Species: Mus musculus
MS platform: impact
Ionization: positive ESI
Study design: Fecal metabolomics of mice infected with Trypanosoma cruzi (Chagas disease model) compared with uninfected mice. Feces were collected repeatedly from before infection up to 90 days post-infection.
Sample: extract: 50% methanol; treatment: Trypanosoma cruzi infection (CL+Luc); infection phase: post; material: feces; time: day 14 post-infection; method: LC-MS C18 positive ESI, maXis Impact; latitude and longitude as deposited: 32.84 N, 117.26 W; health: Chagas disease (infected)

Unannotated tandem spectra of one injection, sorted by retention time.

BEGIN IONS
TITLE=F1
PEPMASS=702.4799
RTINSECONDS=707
115.0797 264
133.0896 247
158.9677 462
226.9545 999
389.2511 269
409.2690 357
417.2637 243
438.2853 371
447.2853 224
467.3077 290
490.3238 269
496.3345 261
525.3467 326
554.3694 232
554.8758 224
555.8674 281
563.3684 227
577.3726 295
621.4125 237
627.4163 227
679.4583 229
698.9561 663
699.4486 302
699.9632 614
700.2127 332
700.4637 584
700.9684 224
702.4800 574
END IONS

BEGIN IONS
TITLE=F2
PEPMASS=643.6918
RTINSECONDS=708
117.0941 217
175.1354 220
177.1131 195
186.1292 180
374.2316 168
409.2696 235
431.2833 283
438.2883 548
447.2871 171
460.2993 221
461.2934 223
467.3137 230
468.2952 218
496.3285 290
505.3366 208
525.3554 260
525.8538 279
554.3707 269
554.8697 217
576.3902 194
577.8724 185
583.3955 176
612.4128 216
640.4107 940
640.9079 999
641.4186 693
641.6710 254
641.9422 307
END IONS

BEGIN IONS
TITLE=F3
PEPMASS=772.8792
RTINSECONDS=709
117.0956 575
157.1277 436
175.1356 376
226.9544 552
380.2478 341
389.2516 327
395.2523 411
409.2680 403
419.2596 397
424.2762 428
424.7711 293
438.2889 388
447.2953 450
453.2955 554
467.3084 597
482.3124 301
505.3328 420
511.3345 484
511.8354 339
525.3491 393
540.3599 334
598.4006 301
679.4611 414
709.4683 356
725.4960 724
725.8332 999
726.1616 467
767.5054 326
END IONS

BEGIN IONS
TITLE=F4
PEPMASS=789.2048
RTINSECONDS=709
117.0944 35
157.1269 32
175.1363 28
226.9534 47
409.2671 32
417.2660 44
438.2883 41
446.2852 40
467.3113 43
475.3024 40
496.3309 39
504.3276 47
504.8344 26
505.3315 29
525.3528 44
533.3460 29
533.8514 29
540.3552 28
554.3717 32
562.3712 36
563.3694 26
679.4575 35
725.4902 34
725.8257 54
726.1744 28
737.4953 34
785.5198 26
789.2046 999
END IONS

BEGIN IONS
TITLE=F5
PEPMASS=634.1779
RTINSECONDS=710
87.0511 42
90.9818 61
133.0906 23
158.9681 149
226.9543 330
319.1755 26
374.2282 23
380.2430 23
395.7540 22
402.2610 25
409.2690 54
417.2681 29
432.2702 22
438.2947 44
461.2999 26
489.3255 24
496.8395 22
497.3399 33
505.3346 22
525.3488 39
525.8477 27
548.3607 34
554.3710 25
583.3937 40
631.4016 111
632.4151 48
634.1766 999
END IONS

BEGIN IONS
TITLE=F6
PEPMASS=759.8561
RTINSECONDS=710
117.0963 42
157.1254 45
175.1372 49
226.9538 57
402.2569 52
409.2705 51
431.2826 50
438.2887 80
447.2942 51
460.3028 62
467.3145 47
489.3240 43
496.3318 68
518.3436 57
525.3524 54
547.3640 45
583.8959 35
679.4626 43
723.4834 52
737.5031 36
740.1697 61
740.5066 100
740.8432 64
741.1806 51
756.4956 56
756.9999 79
757.5095 36
759.8558 999
END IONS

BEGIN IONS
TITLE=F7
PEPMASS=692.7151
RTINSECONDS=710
117.0951 59
226.9554 94
381.2410 57
389.2502 62
391.2317 51
429.2885 54
431.2803 65
446.2800 60
449.2789 58
467.3055 54
468.3073 52
475.8091 69
511.3387 75
518.3471 63
519.3354 71
526.3416 84
526.8459 53
541.8514 51
547.3668 59
554.3724 65
555.3657 65
570.3744 60
623.3957 53
642.4269 53
689.2158 51
689.4529 114
690.4537 62
692.7130 999
END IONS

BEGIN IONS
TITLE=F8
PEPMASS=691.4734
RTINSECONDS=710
87.0491 244
115.0797 290
117.0956 390
175.1377 244
216.9261 366
226.9549 653
381.2373 343
389.2522 272
395.2567 234
409.2669 230
417.2505 262
439.2798 242
467.3172 284
468.3021 262
496.3337 301
505.3253 291
526.3486 242
584.3829 268
591.3935 333
598.3962 277
620.4084 231
656.4484 230
688.7060 258
688.9592 543
689.2111 535
689.4589 999
689.7050 258
691.4733 622
END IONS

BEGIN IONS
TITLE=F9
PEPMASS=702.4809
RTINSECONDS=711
99.0858 279
117.0948 320
157.1271 194
158.9686 261
177.1167 211
226.9538 999
313.2012 226
395.2617 205
402.2568 219
432.2715 182
438.2876 293
439.2845 176
447.2925 211
496.3337 247
525.3536 257
548.3544 230
555.3709 184
606.4005 201
606.9031 208
621.4136 185
679.4579 237
681.9534 265
682.4598 244
698.9557 310
699.4596 355
699.9725 407
700.2102 417
702.4850 612
END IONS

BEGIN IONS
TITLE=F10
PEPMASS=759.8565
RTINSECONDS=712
117.0942 41
157.1263 26
226.9531 26
380.2478 42
402.2607 42
409.2715 38
431.2850 28
433.2787 42
438.2915 58
460.3040 51
460.8064 26
467.3078 31
489.3251 43
489.8244 26
496.3295 63
518.3441 46
525.3538 51
547.3657 30
554.3764 33
576.3870 30
621.4186 31
665.4448 28
679.4598 30
737.4951 31
740.1728 37
756.4962 30
756.9941 31
759.8572 999
END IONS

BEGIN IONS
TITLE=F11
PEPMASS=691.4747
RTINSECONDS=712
87.0492 477
115.0799 415
117.0949 848
175.1376 477
177.1193 348
216.9250 426
226.9538 579
409.2683 491
410.2593 413
431.2828 355
439.2857 473
468.3017 711
490.3179 360
496.3246 526
526.3340 389
554.3725 360
555.8743 497
562.3772 415
628.4108 358
635.9247 353
670.4434 346
670.9732 375
679.4557 439
688.9619 706
689.2086 786
689.4534 999
689.7170 369
691.4739 795
END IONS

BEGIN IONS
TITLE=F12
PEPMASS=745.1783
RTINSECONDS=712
87.0500 57
117.0957 51
175.1362 40
186.1293 41
380.2452 37
409.2693 105
438.2918 74
447.2935 67
467.3110 85
467.8124 50
496.3300 81
525.3522 65
554.3680 44
563.3746 46
621.4164 56
679.4619 51
725.4999 402
725.8337 538
726.1689 232
726.2360 39
726.5003 145
726.8384 63
737.5002 58
738.5103 35
743.0024 55
743.2518 84
743.5050 112
745.1818 999
END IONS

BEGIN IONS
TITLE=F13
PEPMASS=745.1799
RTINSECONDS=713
117.0956 43
233.1766 47
380.2495 42
389.2533 65
409.2683 64
409.7716 42
438.2924 80
447.2918 47
467.3102 95
467.8100 50
496.3286 47
496.8324 46
525.3528 50
554.3697 66
563.3760 41
583.3948 40
621.4185 48
679.4628 58
725.5008 264
725.8325 298
726.1696 171
726.4995 97
726.8391 44
737.5008 61
741.5140 41
743.2513 66
743.5073 65
745.1798 999
END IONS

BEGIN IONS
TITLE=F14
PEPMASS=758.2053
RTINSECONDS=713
117.0962 844
157.1268 470
175.1370 813
233.1764 484
375.2409 582
389.2553 512
402.2609 809
409.2730 540
431.2827 999
438.2881 635
447.2916 861
460.2997 698
467.3136 648
489.3242 770
496.3320 606
518.3451 639
525.3537 553
547.3654 563
554.3767 467
563.3760 822
621.4213 668
665.4438 545
679.4582 585
737.5057 710
754.5158 982
754.7616 698
755.1757 501
756.4958 877
END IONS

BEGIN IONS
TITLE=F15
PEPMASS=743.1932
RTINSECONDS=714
117.0957 153
175.1351 171
186.1278 188
380.2479 160
389.2566 126
409.2700 130
438.2901 229
447.2931 198
467.3127 228
467.8147 189
496.3336 147
505.3355 181
525.3571 135
554.3756 128
583.3941 141
621.4156 174
679.4595 142
725.4972 503
725.8347 381
726.1655 162
737.5038 187
739.9977 145
740.1738 885
740.2451 184
740.5073 999
740.8422 605
741.1760 319
741.5162 206
END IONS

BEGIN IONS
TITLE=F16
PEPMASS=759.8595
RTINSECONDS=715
99.0869 34
117.0957 43
186.1275 27
351.2279 26
373.2409 29
380.2493 33
389.2515 28
402.2631 42
409.2710 36
431.2856 42
438.2918 38
447.3005 31
460.3073 49
467.3129 40
467.8159 28
489.3250 44
496.3339 37
505.3403 32
518.8513 30
525.3545 48
547.3696 32
554.3777 27
576.3909 28
621.4193 31
679.4611 38
737.5082 33
756.4968 27
759.8612 999
END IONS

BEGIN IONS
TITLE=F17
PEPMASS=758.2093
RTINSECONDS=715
117.0958 821
157.1274 814
175.1385 870
373.2424 594
380.2492 778
389.2550 621
402.2653 999
409.2708 838
431.2840 894
438.2937 871
438.7945 600
447.2960 773
460.3030 988
467.3147 808
489.3244 803
496.3358 827
505.3392 665
518.3464 716
525.3561 630
547.3662 612
563.3768 588
576.3914 602
621.4146 725
665.4531 692
679.4603 594
723.4871 727
737.5052 981
756.4991 832
END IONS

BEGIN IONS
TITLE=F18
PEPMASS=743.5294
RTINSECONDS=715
117.0956 255
175.1373 220
186.1290 210
380.2520 297
389.2537 284
409.2691 347
438.2927 410
438.7960 264
447.2963 320
467.3145 332
467.8167 197
496.3347 411
505.3383 325
525.3550 244
554.3796 212
563.3820 204
621.4278 185
679.4615 281
725.5056 471
725.8394 554
726.1698 277
737.5073 396
740.1754 522
740.2492 180
740.5087 999
740.7571 173
740.8479 470
741.1802 213
END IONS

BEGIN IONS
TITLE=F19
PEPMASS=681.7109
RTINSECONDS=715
157.1259 41
175.1358 39
395.2546 33
405.2430 37
409.2752 51
410.2660 52
432.2758 40
438.2943 44
446.2910 35
447.2953 41
453.7974 38
467.8151 47
482.3173 50
489.3227 34
496.3295 34
504.3308 70
526.3458 55
562.3716 40
577.3756 45
591.8940 38
612.4189 36
613.4154 37
621.4207 36
678.2106 51
678.4122 85
678.4525 92
679.4621 41
681.7098 999
END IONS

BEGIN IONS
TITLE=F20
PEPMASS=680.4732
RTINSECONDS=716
108.0921 191
175.1381 288
186.1276 244
347.2078 203
380.2516 202
402.2668 281
417.2657 196
421.2791 229
424.2791 201
461.2914 248
496.3352 352
504.3231 240
525.3449 189
554.3719 209
555.3644 319
577.3781 202
583.4001 204
584.3857 235
591.9015 219
676.9585 269
677.2211 194
677.4110 999
677.7120 232
677.9590 247
678.2078 446
678.4174 690
678.7053 234
680.4715 403
END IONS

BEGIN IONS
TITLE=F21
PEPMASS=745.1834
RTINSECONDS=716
117.0960 54
175.1376 35
380.2486 50
389.2520 47
409.2699 65
409.7693 34
438.2918 84
438.7913 43
447.2961 60
467.3114 77
467.8152 39
496.3330 73
496.8347 39
505.3360 60
525.3528 66
525.8548 32
554.3762 42
563.3792 46
583.3959 37
621.4192 50
679.4625 62
725.5050 57
725.8362 64
726.1675 30
737.5068 61
743.2576 33
743.5056 39
745.1818 999
END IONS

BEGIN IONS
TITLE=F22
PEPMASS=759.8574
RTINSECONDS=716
117.0954 40
380.2491 35
402.2618 41
409.2703 31
431.2818 45
433.2781 27
438.2953 30
447.2938 33
460.3041 49
460.8046 25
467.3170 28
489.3236 45
489.8257 28
496.3354 31
496.8306 22
518.3455 32
518.8491 26
525.3554 30
547.3691 35
554.3725 24
554.8751 23
563.3789 22
583.4031 24
665.4440 26
679.4629 22
723.4846 35
737.5049 39
759.8577 999
END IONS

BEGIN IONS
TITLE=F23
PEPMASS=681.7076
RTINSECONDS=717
99.0855 46
117.0949 62
133.0917 43
157.1238 36
226.9539 31
388.2474 35
389.2571 32
438.2875 41
446.2849 41
447.2928 36
453.2915 31
460.3050 34
467.3060 55
468.3048 31
482.3116 61
489.3213 32
496.3302 42
505.3365 37
533.3479 50
554.3735 39
562.3676 41
577.3801 35
606.4006 34
612.4129 39
678.2063 36
678.4272 63
679.4568 62
681.7091 999
END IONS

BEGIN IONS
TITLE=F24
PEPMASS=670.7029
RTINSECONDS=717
117.0974 47
226.9556 64
388.2443 49
409.2698 42
417.2676 49
417.7631 47
424.2776 69
433.2787 38
439.2852 54
475.3082 60
475.8136 62
482.3126 40
497.3263 69
504.3306 39
533.3501 44
540.3530 44
555.3692 40
569.3858 45
569.8827 47
584.3953 39
620.9095 40
656.4528 46
667.1970 120
667.4482 185
667.6998 145
667.7942 40
667.9613 42
670.7009 999
END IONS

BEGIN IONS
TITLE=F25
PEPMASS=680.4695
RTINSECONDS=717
117.0968 415
226.9537 250
388.2437 277
409.2705 282
417.2660 254
431.2866 260
438.2908 289
438.7903 236
446.2900 250
447.2893 311
453.3045 243
460.3061 236
475.3009 360
482.3190 297
489.3278 210
496.3313 393
525.3475 238
533.3561 227
541.3528 254
555.3788 316
563.3777 226
677.2130 371
677.4082 999
677.7081 255
678.2082 320
678.4085 742
678.4561 406
680.4633 327
END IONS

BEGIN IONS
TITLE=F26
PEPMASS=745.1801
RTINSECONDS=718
117.0957 38
175.1367 32
186.1272 32
380.2489 45
389.2508 39
409.2690 63
409.7712 28
438.2910 76
438.7937 43
447.2922 60
467.3119 86
467.8140 41
496.3312 68
496.8299 35
505.3341 48
525.3518 59
525.8556 30
554.3730 39
554.8743 29
563.3745 35
612.4170 26
621.4190 50
679.4583 56
725.4968 27
725.8307 36
737.5002 55
743.5082 31
745.1801 999
END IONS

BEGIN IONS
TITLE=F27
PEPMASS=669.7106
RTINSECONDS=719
90.9830 104
158.9701 209
226.9547 465
389.2502 135
395.2484 162
439.2751 117
446.2870 131
461.7901 128
467.3087 123
475.3076 137
477.3066 106
482.3176 173
504.3249 113
511.3361 131
540.3621 131
555.3690 169
584.3731 113
591.3917 138
609.3967 108
665.9530 175
666.2086 798
666.4540 999
666.7073 644
666.9506 413
667.2020 466
667.4485 531
667.6912 111
667.7816 112
END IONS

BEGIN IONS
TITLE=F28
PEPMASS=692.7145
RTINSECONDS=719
117.0958 91
157.1256 69
175.1373 84
216.9267 71
226.9532 98
402.2639 61
409.2687 105
424.7731 61
438.2915 62
467.3069 99
467.8113 73
496.8315 86
525.3505 86
526.3495 64
540.3500 57
554.3731 110
555.3665 65
576.3816 77
583.3928 84
583.8978 60
584.3860 72
613.4098 87
621.4230 65
680.4620 57
689.4441 60
690.4623 73
690.8071 59
692.7123 999
END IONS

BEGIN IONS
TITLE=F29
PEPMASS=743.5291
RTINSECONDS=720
117.0960 680
157.1267 286
175.1371 455
186.1280 370
351.2283 313
380.2479 563
389.2530 540
409.2688 674
409.7697 369
438.2918 862
438.7923 446
447.2937 593
467.3107 999
467.8152 548
496.3332 675
496.8339 573
505.3366 703
525.3545 685
525.8539 430
554.3726 513
554.8754 294
563.3784 642
621.4188 659
679.4596 738
737.5013 697
740.2468 385
740.4998 603
740.7445 288
END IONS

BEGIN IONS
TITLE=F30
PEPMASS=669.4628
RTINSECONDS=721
117.0961 142
157.1254 133
158.9693 177
175.1391 144
226.9549 670
388.2440 119
410.2576 125
417.2647 228
453.2930 136
475.3100 125
496.3333 135
497.3280 122
519.3362 175
526.3507 186
533.3483 137
540.3548 117
547.8674 120
569.8741 127
576.3879 160
592.3828 115
627.4217 138
665.9585 462
666.2075 999
666.4633 863
666.7075 583
666.9563 439
667.2063 276
667.4524 234
END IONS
